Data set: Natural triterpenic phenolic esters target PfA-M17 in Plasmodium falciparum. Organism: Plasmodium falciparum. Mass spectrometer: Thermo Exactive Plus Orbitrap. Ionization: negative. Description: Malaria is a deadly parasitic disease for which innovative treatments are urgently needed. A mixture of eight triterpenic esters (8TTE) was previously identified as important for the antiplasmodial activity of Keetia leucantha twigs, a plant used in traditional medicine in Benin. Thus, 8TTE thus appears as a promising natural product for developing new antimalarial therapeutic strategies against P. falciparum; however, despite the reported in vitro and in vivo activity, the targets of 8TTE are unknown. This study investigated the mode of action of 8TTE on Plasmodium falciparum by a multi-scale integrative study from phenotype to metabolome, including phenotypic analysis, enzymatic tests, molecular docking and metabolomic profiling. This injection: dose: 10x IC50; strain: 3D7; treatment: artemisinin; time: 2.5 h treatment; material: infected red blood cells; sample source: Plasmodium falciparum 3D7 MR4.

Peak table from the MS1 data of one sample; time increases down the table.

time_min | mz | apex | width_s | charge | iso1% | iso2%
19.20 | 345.193 | 4.8e5 | 4 | - | - | -
19.21 | 624.419 | 6.3e5 | 9 | - | - | -
19.21 | 307.238 | 5.9e5 | 5 | - | - | -
19.21 | 622.403 | 5.8e5 | 5 | - | - | -
19.21 | 451.316 | 5.5e5 | 6 | - | - | -
19.21 | 636.492 | 5.2e5 | 5 | - | - | -
19.21 | 629.508 | 4.5e5 | 4 | - | - | -
19.21 | 536.368 | 4.1e5 | 4 | - | - | -
19.22 | 596.534 | 3.7e6 | 4 | 1 | 37 | -
19.22 | 278.175 | 3.2e6 | 6 | 1 | 18 | -
19.22 | 371.289 | 3.0e6 | 5 | 1 | 21 | -
19.22 | 313.248 | 2.7e6 | 5 | 1 | 20 | -
19.22 | 645.456 | 2.5e6 | 3 | 1 | 35 | -
19.22 | 425.336 | 2.4e6 | 4 | 1 | 25 | -
19.22 | 622.513 | 1.6e6 | 4 | 1 | 34 | -
19.22 | 285.217 | 1.4e6 | 30 | - | - | -
19.22 | 358.258 | 1.4e6 | 5 | - | - | -
19.22 | 349.224 | 1.2e6 | 5 | - | - | -
19.22 | 612.529 | 9.5e5 | 4 | 1 | 45 | -
19.22 | 311.197 | 8.0e5 | 6 | - | - | -
19.22 | 626.435 | 7.6e5 | 9 | - | - | -
19.22 | 541.456 | 6.8e5 | 5 | - | - | -
19.22 | 625.586 | 6.6e5 | 4 | - | - | -
19.22 | 418.313 | 6.0e5 | 4 | - | - | -
19.22 | 568.503 | 5.7e5 | 6 | - | - | -
19.22 | 626.545 | 5.5e5 | 3 | - | - | -
19.22 | 387.248 | 5.2e5 | 11 | - | - | -
19.22 | 308.222 | 4.7e5 | 16 | - | - | -
19.22 | 347.209 | 4.6e5 | 6 | - | - | -
19.22 | 418.242 | 4.3e5 | 3 | - | - | -
19.22 | 333.194 | 4.1e5 | 8 | - | - | -
19.22 | 568.466 | 4.0e5 | 2 | - | - | -
19.22 | 351.221 | 3.9e5 | 3 | - | - | -
19.22 | 624.529 | 3.7e5 | 2 | - | - | -
19.23 | 373.310 | 2.2e6 | 5 | 1 | 18 | 81
19.23 | 423.321 | 2.1e6 | 11 | 1 | 27 | -
19.23 | 661.561 | 1.3e6 | 4 | 1 | 44 | -
19.23 | 575.415 | 1.0e6 | 5 | 1 | 33 | -
19.23 | 344.257 | 9.9e5 | 4 | - | - | -
19.23 | 258.170 | 8.4e5 | 5 | - | - | -
19.23 | 381.238 | 7.2e5 | 20 | - | - | -
19.23 | 652.597 | 6.0e5 | 5 | - | - | -
19.23 | 610.513 | 5.8e5 | 4 | - | - | -
19.23 | 386.238 | 5.6e5 | 4 | - | - | -
19.23 | 540.435 | 5.1e5 | 4 | - | - | -
19.23 | 317.198 | 4.8e5 | 3 | - | - | -
19.23 | 559.466 | 4.7e5 | 4 | - | - | -
19.23 | 457.326 | 4.0e5 | 8 | - | - | -
19.23 | 428.311 | 2.6e6 | 6 | 1 | 25 | -
19.23 | 661.451 | 2.0e6 | 5 | 1 | 42 | -
19.23 | 339.300 | 2.0e6 | 8 | 1 | 19 | -
19.23 | 311.233 | 1.7e6 | 9 | 1 | 21 | -
19.23 | 384.240 | 1.3e6 | 4 | - | - | -
19.23 | 702.514 | 1.2e6 | 4 | 1 | 38 | -
19.23 | 581.487 | 1.1e6 | 4 | - | - | -
19.23 | 697.535 | 1.1e6 | 4 | 1 | 43 | -
19.23 | 663.468 | 8.6e5 | 3 | - | - | -
19.23 | 368.206 | 7.2e5 | 7 | - | - | -
19.23 | 291.206 | 4.4e5 | 7 | - | - | -
19.23 | 605.462 | 4.2e5 | 3 | - | - | -
19.23 | 318.207 | 4.1e5 | 10 | - | - | -
19.24 | 356.242 | 2.3e6 | 16 | 1 | 21 | -
19.24 | 313.164 | 2.0e6 | 5 | 1 | 19 | -
19.24 | 375.276 | 1.7e6 | 7 | 1 | 22 | 32
19.24 | 345.237 | 1.3e6 | 19 | - | - | -
19.24 | 351.227 | 1.0e6 | 7 | - | - | -
19.24 | 401.263 | 8.8e5 | 7 | - | - | -
19.24 | 304.167 | 7.7e5 | 4 | - | - | -
19.24 | 331.238 | 7.4e5 | 5 | - | - | -
19.24 | 593.487 | 7.1e5 | 6 | - | - | -
19.24 | 410.289 | 6.8e5 | 4 | - | - | -
19.25 | 329.195 | 1.8e6 | 6 | 1 | 17 | -
19.25 | 343.302 | 1.7e6 | 8 | - | - | -
19.25 | 269.175 | 1.3e6 | 10 | - | - | -
19.25 | 395.254 | 7.6e5 | 54 | - | - | -
19.25 | 316.167 | 5.1e5 | 6 | - | - | -
19.25 | 682.461 | 3.8e5 | 4 | - | - | -
19.26 | 539.404 | 3.8e6 | 4 | 1 | 33 | -
19.26 | 429.295 | 3.0e6 | 9 | 1 | 27 | -
19.26 | 315.263 | 2.2e6 | 6 | 1 | 19 | -
19.26 | 631.477 | 1.4e6 | 4 | 1 | 37 | -
19.26 | 551.440 | 7.5e5 | 4 | - | - | -
19.27 | 537.388 | 4.0e6 | 4 | 1 | 28 | -
19.27 | 625.513 | 3.2e6 | 4 | 1 | 36 | -
19.27 | 559.372 | 2.9e6 | 3 | 1 | 33 | -
19.27 | 358.222 | 2.6e6 | 21 | 1 | 19 | -
19.27 | 581.414 | 1.9e6 | 6 | 1 | 32 | -
19.27 | 567.399 | 1.8e6 | 6 | 1 | 35 | -
19.27 | 567.471 | 1.7e6 | 6 | 1 | 35 | -
19.27 | 593.414 | 1.6e6 | 6 | 1 | 34 | -
19.27 | 567.435 | 1.5e6 | 6 | 1 | 29 | -
19.27 | 386.253 | 1.2e6 | 7 | 1 | 21 | -
19.27 | 372.237 | 1.2e6 | 8 | - | - | -
19.27 | 253.167 | 9.4e5 | 4 | - | - | -
19.27 | 583.466 | 8.5e5 | 6 | 1 | 37 | -
19.27 | 456.294 | 8.4e5 | 6 | - | - | -
19.27 | 495.342 | 7.3e5 | 8 | - | - | -
19.27 | 440.300 | 6.5e5 | 6 | - | - | -
19.27 | 497.394 | 6.4e5 | 7 | - | - | -
19.27 | 322.273 | 5.6e5 | 6 | - | - | -
19.27 | 405.250 | 5.0e5 | 11 | - | - | -
19.27 | 464.299 | 4.8e5 | 3 | - | - | -
19.27 | 522.341 | 4.7e5 | 3 | - | - | -
19.27 | 596.377 | 4.6e5 | 3 | - | - | -
19.27 | 581.451 | 4.5e5 | 4 | - | - | -
19.27 | 512.357 | 4.5e5 | 6 | - | - | -
19.27 | 534.389 | 4.4e5 | 6 | - | - | -
19.27 | 332.269 | 3.8e5 | 6 | - | - | -
19.27 | 345.201 | 3.8e5 | 4 | - | - | -
19.27 | 428.300 | 3.7e5 | 6 | - | - | -
19.28 | 269.186 | 2.3e6 | 5 | 1 | 16 | -
19.28 | 442.315 | 1.3e6 | 7 | 1 | 26 | -
19.28 | 603.435 | 1.2e6 | 4 | 1 | 34 | -
19.28 | 400.232 | 1.2e6 | 6 | 1 | 20 | -
19.28 | 343.226 | 1.0e6 | 3 | - | - | -
19.28 | 523.373 | 9.9e5 | 7 | 1 | 35 | -
19.28 | 368.290 | 9.1e5 | 6 | - | - | -
19.28 | 427.352 | 8.7e5 | 11 | - | - | -
19.28 | 293.222 | 8.1e5 | 6 | - | - | -
19.28 | 329.207 | 7.4e5 | 6 | - | - | -
19.28 | 549.388 | 6.9e5 | 7 | - | - | -
19.28 | 258.206 | 6.2e5 | 10 | - | - | -
19.28 | 438.284 | 4.8e5 | 6 | - | - | -
19.28 | 535.373 | 4.7e5 | 6 | - | - | -
19.28 | 426.320 | 4.4e5 | 7 | - | - | -
19.28 | 706.534 | 3.8e5 | 3 | - | - | -
19.29 | 553.420 | 2.9e6 | 4 | 1 | 32 | -
19.29 | 496.362 | 9.7e5 | 4 | 1 | 30 | -
19.29 | 578.414 | 9.5e5 | 14 | 1 | 37 | -
19.29 | 569.414 | 5.8e5 | 7 | - | - | -
19.29 | 616.430 | 3.8e5 | 2 | - | - | -
19.30 | 510.388 | 3.7e6 | 4 | 1 | 30 | -
19.30 | 270.206 | 3.5e6 | 6 | 1 | 17 | -
19.30 | 582.446 | 3.1e6 | 6 | 1 | 37 | -
19.30 | 583.430 | 2.5e6 | 4 | 1 | 31 | -
19.30 | 520.362 | 2.2e6 | 3 | 1 | 32 | -
19.30 | 316.248 | 2.1e6 | 6 | 1 | 18 | -
19.30 | 563.404 | 1.7e6 | 7 | 1 | 34 | -
19.30 | 293.186 | 1.3e6 | 7 | - | - | -
19.30 | 666.467 | 1.2e6 | 5 | 1 | 41 | -
19.30 | 333.217 | 9.3e5 | 6 | - | - | -
19.30 | 256.227 | 8.1e5 | 5 | - | - | -
19.30 | 493.362 | 6.2e5 | 8 | - | - | -
19.30 | 564.388 | 5.6e5 | 3 | - | - | -
19.30 | 611.425 | 5.3e5 | 6 | - | - | -
19.30 | 403.258 | 4.6e5 | 5 | - | - | -
19.30 | 607.430 | 4.3e5 | 12 | - | - | -
19.31 | 302.232 | 5.7e5 | 9 | - | - | -
19.31 | 400.288 | 4.5e5 | 27 | - | - | -
19.31 | 579.508 | 3.9e5 | 2 | - | - | -
19.32 | 597.409 | 3.2e6 | 7 | 1 | 35 | -
19.32 | 577.430 | 1.8e6 | 4 | 1 | 33 | -
19.32 | 291.170 | 5.0e5 | 6 | - | - | -
19.33 | 357.190 | 7.8e5 | 4 | - | - | -
19.33 | 302.188 | 6.9e5 | 4 | - | - | -
19.33 | 409.305 | 4.5e5 | 7 | - | - | -
19.33 | 250.144 | 4.1e5 | 11 | - | - | -
19.33 | 646.440 | 3.9e5 | 5 | - | - | -
19.34 | 397.305 | 3.1e6 | 9 | 1 | 22 | -
19.34 | 327.227 | 2.0e6 | 15 | 1 | 19 | -
19.34 | 328.248 | 1.5e6 | 4 | - | - | -
19.34 | 373.261 | 1.1e6 | 5 | - | - | -
19.34 | 337.285 | 1.0e6 | 8 | - | - | -
19.34 | 388.269 | 8.8e5 | 6 | - | - | -
19.34 | 389.256 | 8.7e5 | 7 | - | - | -
19.34 | 483.378 | 7.4e5 | 4 | - | - | -
19.34 | 382.222 | 7.0e5 | 31 | - | - | -
19.34 | 298.237 | 4.9e5 | 26 | - | - | -
19.34 | 411.248 | 4.7e5 | 33 | - | - | -
19.34 | 517.383 | 4.5e5 | 3 | - | - | -
19.34 | 375.257 | 4.2e5 | 4 | - | - | -
19.35 | 525.388 | 3.3e6 | 8 | 1 | 31 | -
19.35 | 363.227 | 2.5e6 | 4 | 1 | 19 | -
19.35 | 425.264 | 1.5e6 | 5 | 1 | 22 | -
19.35 | 498.389 | 1.3e6 | 3 | - | - | -
19.35 | 509.393 | 1.0e6 | 4 | - | - | -
19.35 | 437.336 | 1.0e6 | 8 | 1 | 30 | -
19.35 | 511.373 | 9.2e5 | 10 | - | - | -
19.35 | 350.279 | 8.2e5 | 7 | - | - | -
19.35 | 508.373 | 5.7e5 | 5 | - | - | -
19.35 | 386.217 | 5.0e5 | 10 | - | - | -
19.35 | 351.204 | 5.0e5 | 4 | - | - | -
19.35 | 485.357 | 4.2e5 | 4 | - | - | -
19.35 | 416.263 | 4.2e5 | 4 | - | - | -
19.35 | 582.482 | 4.0e5 | 4 | - | - | -
19.35 | 307.201 | 4.0e5 | 34 | - | - | -
19.35 | 290.175 | 3.8e5 | 10 | - | - | -
19.36 | 524.404 | 3.1e6 | 3 | 1 | 38 | -
19.36 | 288.217 | 2.8e6 | 5 | 1 | 16 | -
19.36 | 317.199 | 2.0e6 | 4 | 1 | 18 | 37
19.36 | 399.248 | 1.1e6 | 21 | 1 | 23 | -
19.36 | 543.399 | 1.1e6 | 3 | - | - | -
19.36 | 322.201 | 9.4e5 | 15 | - | - | -
19.36 | 395.326 | 8.2e5 | 5 | - | - | -
19.36 | 480.342 | 5.4e5 | 8 | - | - | -
19.36 | 471.342 | 5.1e5 | 3 | - | - | -
19.36 | 373.221 | 4.8e5 | 4 | - | - | -
19.36 | 370.277 | 4.6e5 | 4 | - | - | -
19.36 | 527.404 | 4.6e5 | 3 | - | - | -
19.36 | 481.362 | 4.1e5 | 12 | - | - | -
19.36 | 540.399 | 4.0e5 | 6 | - | - | -
19.36 | 526.420 | 3.9e5 | 3 | - | - | -
19.36 | 324.193 | 3.9e5 | 2 | - | - | -
19.36 | 556.430 | 3.9e5 | 4 | - | - | -
19.36 | 467.347 | 3.8e5 | 6 | - | - | -
19.37 | 325.248 | 2.2e6 | 4 | 1 | 17 | -
19.37 | 304.192 | 1.7e6 | 4 | - | - | -
19.37 | 352.211 | 9.5e5 | 7 | - | - | -
19.37 | 538.420 | 6.1e5 | 4 | - | - | -
19.37 | 367.222 | 5.8e5 | 6 | - | - | -
19.37 | 391.271 | 5.6e5 | 5 | - | - | -
19.37 | 508.409 | 5.1e5 | 2 | - | - | -
19.37 | 336.193 | 5.0e5 | 5 | - | - | -
19.37 | 301.204 | 4.1e5 | 2 | - | - | -
19.37 | 303.196 | 4.0e5 | 2 | - | - | -
19.37 | 513.388 | 4.0e5 | 9 | - | - | -
19.37 | 342.240 | 3.9e5 | 3 | - | - | -
19.38 | 415.316 | 2.5e6 | 10 | 1 | 25 | -
19.38 | 268.154 | 6.1e5 | 7 | - | - | -
19.38 | 432.329 | 5.7e5 | 6 | - | - | -
19.38 | 349.211 | 5.3e5 | 5 | - | - | -
19.38 | 609.518 | 3.7e6 | 5 | 1 | 35 | -
19.38 | 608.534 | 2.6e6 | 3 | 1 | 41 | -
19.38 | 627.529 | 1.5e6 | 4 | 1 | 34 | -
19.38 | 647.534 | 9.7e5 | 4 | - | - | -
19.38 | 569.487 | 7.9e5 | 4 | - | - | -
19.38 | 576.399 | 7.4e5 | 4 | - | - | -
19.38 | 592.539 | 7.2e5 | 4 | - | - | -
19.38 | 656.482 | 6.1e5 | 5 | - | - | -
19.38 | 683.493 | 5.7e5 | 4 | - | - | -
19.38 | 318.208 | 5.2e5 | 6 | - | - | -
19.39 | 583.503 | 1.6e6 | 3 | 1 | 36 | -
19.39 | 668.482 | 1.3e6 | 5 | 1 | 40 | -
19.39 | 649.488 | 7.7e5 | 3 | - | - | -
19.39 | 362.282 | 7.7e5 | 6 | - | - | -
19.39 | 663.466 | 7.2e5 | 5 | - | - | -
19.39 | 682.461 | 4.2e5 | 4 | - | - | -
19.40 | 624.456 | 1.2e6 | 6 | 1 | 33 | -
19.40 | 723.561 | 1.1e6 | 4 | 1 | 53 | -
19.40 | 721.545 | 8.9e5 | 4 | 1 | 40 | -
19.40 | 555.471 | 8.1e5 | 6 | 1 | 40 | -
19.40 | 688.487 | 6.1e5 | 5 | - | - | -
19.40 | 651.528 | 5.3e5 | 3 | - | - | -
19.40 | 716.531 | 5.3e5 | 4 | - | - | -
19.40 | 403.235 | 4.8e5 | 6 | - | - | -
19.40 | 707.492 | 4.7e5 | 4 | - | - | -
19.40 | 485.430 | 4.6e5 | 4 | - | - | -
19.40 | 640.524 | 4.3e5 | 3 | - | - | -
19.40 | 723.524 | 4.3e5 | 4 | - | - | -
19.40 | 537.461 | 4.2e5 | 4 | - | - | -
19.40 | 709.508 | 4.0e5 | 4 | - | - | -
19.40 | 553.456 | 3.9e5 | 6 | - | - | -
19.41 | 387.326 | 4.2e6 | 6 | 1 | 18 | 94
19.41 | 357.274 | 3.6e6 | 5 | 1 | 19 | -
19.41 | 313.212 | 3.5e6 | 7 | 1 | 19 | -
19.41 | 356.206 | 2.8e6 | 6 | 1 | 20 | -
19.41 | 386.326 | 2.6e6 | 4 | - | - | -
19.41 | 290.196 | 2.0e6 | 21 | 1 | 16 | -
19.41 | 373.232 | 1.9e6 | 13 | 1 | 18 | -
19.41 | 473.282 | 1.2e6 | 5 | 1 | 22 | -
19.41 | 694.570 | 1.1e6 | 4 | 1 | 43 | -
19.41 | 652.489 | 1.0e6 | 5 | 1 | 40 | -
19.41 | 611.534 | 1.0e6 | 4 | 1 | 40 | -
19.41 | 719.529 | 9.8e5 | 6 | 1 | 40 | -
19.41 | 681.513 | 9.6e5 | 5 | 1 | 37 | -
19.41 | 665.483 | 9.3e5 | 4 | 1 | 35 | 36
19.41 | 665.519 | 8.2e5 | 4 | 1 | 43 | -
19.41 | 624.528 | 8.1e5 | 4 | 1 | 38 | -
19.41 | 402.337 | 7.8e5 | 4 | - | - | -
19.41 | 692.482 | 7.3e5 | 4 | - | - | -
19.41 | 543.222 | 6.8e5 | 4 | - | - | -
19.41 | 690.503 | 6.4e5 | 4 | - | - | -
19.41 | 269.222 | 5.6e5 | 13 | - | - | -
19.41 | 610.550 | 5.3e5 | 4 | - | - | -
19.41 | 623.497 | 5.3e5 | 4 | - | - | -
19.41 | 614.435 | 5.0e5 | 8 | - | - | -
19.41 | 739.556 | 4.5e5 | 5 | - | - | -
19.41 | 557.487 | 4.5e5 | 3 | - | - | -
19.41 | 597.519 | 4.5e5 | 4 | - | - | -
19.41 | 626.545 | 4.3e5 | 6 | - | - | -
19.41 | 649.550 | 4.2e5 | 3 | - | - | -
19.41 | 429.275 | 4.1e5 | 3 | - | - | -
19.41 | 684.477 | 4.1e5 | 5 | - | - | -
19.41 | 707.529 | 3.9e5 | 4 | - | - | -
19.42 | 320.222 | 2.7e6 | 6 | 1 | 19 | -
19.42 | 716.482 | 1.6e6 | 4 | 1 | 49 | -
19.42 | 527.477 | 1.4e6 | 4 | 1 | 32 | -
19.42 | 579.471 | 8.9e5 | 4 | - | - | -
19.42 | 607.503 | 7.8e5 | 6 | - | - | -
19.42 | 720.513 | 6.8e5 | 4 | - | - | -
19.42 | 472.286 | 6.4e5 | 5 | - | - | -
19.42 | 270.196 | 5.5e5 | 4 | - | - | -
19.42 | 519.450 | 5.4e5 | 2 | - | - | -
19.42 | 664.451 | 5.4e5 | 7 | - | - | -
19.42 | 681.477 | 4.5e5 | 5 | - | - | -
19.42 | 330.246 | 4.2e5 | 6 | - | - | -
19.43 | 595.503 | 3.6e6 | 4 | 1 | 38 | -
19.43 | 593.523 | 2.2e6 | 4 | 1 | 37 | -
19.43 | 408.237 | 2.1e6 | 5 | 1 | 23 | -
19.43 | 662.581 | 7.9e5 | 4 | 1 | 45 | -
19.43 | 336.289 | 5.8e5 | 4 | - | - | -
19.43 | 678.466 | 5.8e5 | 4 | - | - | -
19.43 | 364.259 | 4.0e5 | 11 | - | - | -
19.43 | 331.120 | 3.9e5 | 3 | - | - | -
19.44 | 636.456 | 4.1e6 | 4 | 1 | 36 | -
19.44 | 568.430 | 2.6e6 | 5 | 1 | 35 | -
19.44 | 634.477 | 1.1e6 | 10 | 1 | 35 | -
19.44 | 553.420 | 7.1e5 | 4 | - | - | -
19.44 | 366.300 | 4.5e5 | 5 | - | - | -
19.44 | 550.420 | 4.2e5 | 5 | - | - | -
19.44 | 591.435 | 4.2e5 | 7 | - | - | -
19.44 | 566.451 | 4.1e5 | 3 | - | - | -
19.44 | 353.251 | 3.8e5 | 3 | - | - | -
19.45 | 551.404 | 3.2e6 | 5 | 1 | 32 | -
19.45 | 325.201 | 3.0e6 | 10 | 1 | 20 | -
19.45 | 703.534 | 1.7e6 | 3 | 1 | 31 | -
19.45 | 469.362 | 1.5e6 | 6 | 1 | 26 | -
19.45 | 535.409 | 1.3e6 | 4 | 1 | 41 | -
19.45 | 617.414 | 7.6e5 | 3 | - | - | -
19.45 | 566.414 | 6.8e5 | 7 | - | - | -
19.45 | 549.388 | 6.4e5 | 5 | - | - | -
19.45 | 495.342 | 6.4e5 | 5 | - | - | -
19.45 | 691.497 | 5.9e5 | 6 | - | - | -
19.45 | 582.409 | 4.8e5 | 6 | - | - | -
19.45 | 304.167 | 4.4e5 | 4 | - | - | -
19.45 | 565.383 | 3.9e5 | 4 | - | - | -
19.46 | 567.399 | 2.0e6 | 4 | 1 | 32 | -
19.46 | 604.467 | 1.9e6 | 4 | 1 | 42 | -
19.46 | 565.419 | 9.8e5 | 5 | - | - | -
19.46 | 499.373 | 7.9e5 | 3 | - | - | -
19.46 | 374.214 | 7.4e5 | 5 | - | - | -
19.46 | 569.415 | 7.2e5 | 7 | - | - | -
19.46 | 330.207 | 6.7e5 | 4 | - | - | -
19.46 | 737.541 | 4.9e5 | 3 | - | - | -
19.46 | 557.414 | 4.1e5 | 4 | - | - | -
19.47 | 581.414 | 1.9e6 | 4 | 1 | 27 | -
19.47 | 360.218 | 1.6e6 | 4 | - | - | -
19.47 | 638.472 | 1.0e6 | 6 | 1 | 39 | -
19.47 | 331.230 | 9.6e5 | 18 | - | - | -
19.47 | 384.274 | 9.1e5 | 5 | - | - | -
19.47 | 263.212 | 8.5e5 | 5 | - | - | -
19.47 | 355.295 | 8.1e5 | 9 | - | - | -
19.47 | 620.461 | 4.9e5 | 6 | - | - | -
19.47 | 527.368 | 3.9e5 | 10 | - | - | -
19.47 | 622.477 | 3.9e5 | 4 | - | - | -
19.48 | 323.233 | 3.4e6 | 5 | 1 | 20 | -
19.48 | 359.290 | 1.8e6 | 7 | 1 | 19 | -
19.48 | 592.430 | 1.3e6 | 6 | 1 | 34 | -
19.48 | 262.180 | 7.2e5 | 11 | - | - | -
19.48 | 404.225 | 6.6e5 | 5 | - | - | -
19.48 | 359.209 | 5.4e5 | 4 | - | - | -
19.48 | 341.316 | 4.8e5 | 5 | - | - | -
19.48 | 564.399 | 4.4e5 | 5 | - | - | -
19.48 | 403.228 | 3.9e5 | 3 | - | - | -
19.49 | 327.235 | 4.2e6 | 8 | 1 | 10 | -
19.49 | 280.178 | 1.6e6 | 4 | - | - | -
19.49 | 293.186 | 1.4e6 | 5 | - | - | -
19.49 | 622.440 | 1.4e6 | 4 | 1 | 36 | -
19.49 | 620.424 | 8.5e5 | 4 | - | - | -
19.49 | 452.384 | 6.7e5 | 5 | - | - | -
19.49 | 648.456 | 5.1e5 | 17 | - | - | -
19.49 | 618.445 | 4.0e5 | 4 | - | - | -
19.49 | 301.248 | 3.7e5 | 12 | - | - | -
19.50 | 312.217 | 3.9e6 | 8 | 1 | 18 | -
19.50 | 279.159 | 3.4e6 | 4 | 1 | 20 | -
19.50 | 609.456 | 2.3e6 | 5 | 1 | 38 | -
19.50 | 294.206 | 2.2e6 | 6 | 1 | 19 | -
19.50 | 603.435 | 2.1e6 | 4 | 1 | 35 | -
19.50 | 295.238 | 6.6e5 | 7 | - | - | -
19.50 | 597.409 | 5.6e5 | 6 | - | - | -
19.50 | 299.269 | 5.4e5 | 7 | - | - | -
19.50 | 589.383 | 5.2e5 | 3 | - | - | -
19.50 | 356.262 | 5.2e5 | 7 | - | - | -
19.50 | 606.409 | 5.0e5 | 6 | - | - | -
19.50 | 594.409 | 4.5e5 | 12 | - | - | -
19.50 | 310.237 | 3.8e5 | 8 | - | - | -
19.51 | 286.201 | 3.5e6 | 11 | 1 | 16 | -
19.51 | 435.284 | 3.3e6 | 6 | 1 | 25 | -
19.51 | 536.368 | 2.8e6 | 5 | 1 | 30 | -
19.51 | 636.529 | 2.3e6 | 6 | 1 | 38 | -
19.51 | 409.269 | 2.1e6 | 7 | 1 | 19 | -
19.51 | 349.248 | 1.9e6 | 8 | 1 | 19 | -
19.51 | 633.445 | 1.5e6 | 4 | 1 | 37 | -
19.51 | 354.263 | 9.2e5 | 9 | - | - | -
19.51 | 265.180 | 8.3e5 | 7 | - | - | -
19.51 | 745.509 | 5.5e5 | 3 | - | - | -
19.51 | 702.503 | 4.8e5 | 6 | - | - | -
19.51 | 469.326 | 4.8e5 | 10 | - | - | -
19.51 | 484.410 | 4.6e5 | 6 | - | - | -
19.51 | 275.128 | 4.5e5 | 4 | - | - | -
19.51 | 636.420 | 4.5e5 | 4 | - | - | -
19.51 | 552.399 | 4.3e5 | 7 | - | - | -
19.51 | 413.336 | 4.3e5 | 12 | - | - | -
19.51 | 550.383 | 4.0e5 | 4 | - | - | -
19.52 | 306.206 | 1.1e6 | 9 | - | - | -
19.52 | 588.399 | 5.7e5 | 3 | - | - | -
19.52 | 316.227 | 1.9e6 | 5 | 1 | 20 | -
19.52 | 370.214 | 1.8e6 | 6 | 1 | 27 | 40
19.52 | 422.289 | 1.3e6 | 5 | 1 | 26 | -
19.52 | 644.461 | 1.0e6 | 4 | - | - | -
